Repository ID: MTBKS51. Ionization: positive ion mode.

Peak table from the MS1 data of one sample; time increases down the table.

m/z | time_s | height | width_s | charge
487.376 | 952 | 1.0e2 | 11 | -
422.361 | 952 | 8.4e1 | 11 | -
338.338 | 952 | 6.7e1 | 26 | -
660.467 | 952 | 6.1e1 | 4 | -
341.274 | 952 | 4.1e1 | 12 | -
589.536 | 952 | 1.5e2 | 28 | -
612.527 | 952 | 1.4e2 | 12 | -
609.582 | 952 | 1.2e2 | 5 | -
465.401 | 952 | 1.1e2 | 4 | -
450.388 | 952 | 1.1e2 | 4 | -
674.638 | 952 | 9.8e1 | 6 | -
672.621 | 952 | 9.1e1 | 26 | -
501.411 | 952 | 6.7e1 | 6 | -
429.316 | 952 | 5.3e1 | 5 | -
639.542 | 952 | 5.3e1 | 4 | -
472.369 | 952 | 5.2e1 | 9 | -
744.553 | 952 | 4.9e1 | 9 | -
703.656 | 952 | 3.7e1 | 5 | -
638.635 | 953 | 1.2e2 | 5 | -
454.430 | 953 | 1.1e2 | 4 | -
485.380 | 953 | 9.8e1 | 9 | -
527.419 | 953 | 8.6e1 | 14 | -
673.615 | 953 | 6.1e1 | 8 | -
472.471 | 953 | 4.7e1 | 4 | -
471.465 | 953 | 4.6e1 | 9 | -
718.695 | 953 | 4.6e1 | 6 | -
631.457 | 953 | 4.5e1 | 10 | -
619.578 | 953 | 1.2e2 | 23 | -
635.605 | 953 | 9.9e1 | 12 | -
451.387 | 953 | 8.8e1 | 7 | -
746.543 | 953 | 7.9e1 | 9 | -
583.580 | 953 | 7.5e1 | 5 | -
629.564 | 953 | 7.5e1 | 5 | -
553.384 | 953 | 7.0e1 | 3 | -
625.621 | 953 | 6.4e1 | 4 | -
540.412 | 953 | 5.6e1 | 3 | -
683.590 | 953 | 4.4e1 | 5 | -
217.105 | 953 | 4.4e1 | 7 | -
664.651 | 954 | 1.2e2 | 5 | -
453.402 | 954 | 1.0e2 | 18 | -
380.206 | 954 | 9.9e1 | 5 | -
366.309 | 954 | 9.0e1 | 4 | -
363.265 | 954 | 7.7e1 | 8 | -
611.529 | 954 | 7.4e1 | 5 | -
382.200 | 954 | 5.6e1 | 3 | -
149.024 | 954 | 5.5e1 | 25 | -
685.608 | 954 | 5.4e1 | 4 | -
352.297 | 954 | 5.1e1 | 5 | -
633.593 | 954 | 1.1e2 | 15 | -
411.352 | 954 | 9.3e1 | 17 | -
597.601 | 954 | 7.5e1 | 17 | -
540.429 | 954 | 7.2e1 | 4 | -
556.569 | 954 | 6.9e1 | 13 | -
570.574 | 954 | 6.2e1 | 4 | -
273.167 | 954 | 5.7e1 | 12 | -
642.556 | 955 | 1.5e2 | 6 | -
601.521 | 955 | 1.2e2 | 3 | -
503.420 | 955 | 1.1e2 | 14 | -
702.532 | 955 | 1.1e2 | 3 | -
435.359 | 955 | 9.6e1 | 32 | -
671.575 | 955 | 8.0e1 | 6 | -
377.303 | 955 | 6.1e1 | 5 | -
371.271 | 955 | 5.2e1 | 5 | -
790.579 | 955 | 5.2e1 | 4 | -
355.294 | 955 | 4.1e1 | 3 | -
375.265 | 955 | 3.7e1 | 5 | -
555.553 | 955 | 1.2e2 | 26 | -
505.436 | 955 | 1.2e2 | 5 | -
423.349 | 955 | 1.1e2 | 17 | -
645.594 | 955 | 9.3e1 | 3 | -
627.541 | 955 | 7.7e1 | 4 | -
690.670 | 955 | 7.4e1 | 7 | -
663.463 | 955 | 5.1e1 | 4 | -
412.374 | 955 | 4.7e1 | 4 | -
669.582 | 955 | 4.6e1 | 6 | -
479.426 | 956 | 1.2e2 | 48 | -
491.420 | 956 | 1.1e2 | 17 | -
688.643 | 956 | 9.4e1 | 12 | -
515.420 | 956 | 9.3e1 | 10 | -
654.580 | 956 | 9.1e1 | 5 | -
686.627 | 956 | 8.9e1 | 4 | -
631.582 | 956 | 8.9e1 | 6 | -
421.346 | 956 | 8.5e1 | 14 | -
661.615 | 956 | 8.0e1 | 7 | -
675.639 | 956 | 6.8e1 | 22 | -
354.287 | 956 | 6.2e1 | 9 | -
471.358 | 956 | 5.9e1 | 3 | -
408.928 | 956 | 5.8e1 | 4 | -
625.527 | 956 | 5.8e1 | 8 | -
533.353 | 956 | 5.6e1 | 21 | -
444.345 | 956 | 5.4e1 | 8 | -
650.634 | 956 | 1.5e2 | 7 | -
498.387 | 956 | 1.1e2 | 51 | -
439.385 | 956 | 8.4e1 | 6 | -
659.498 | 956 | 7.7e1 | 7 | -
611.613 | 956 | 7.5e1 | 13 | -
291.254 | 956 | 6.0e1 | 10 | -
597.478 | 956 | 5.7e1 | 6 | -
409.352 | 956 | 5.6e1 | 7 | -
667.562 | 956 | 5.2e1 | 6 | -
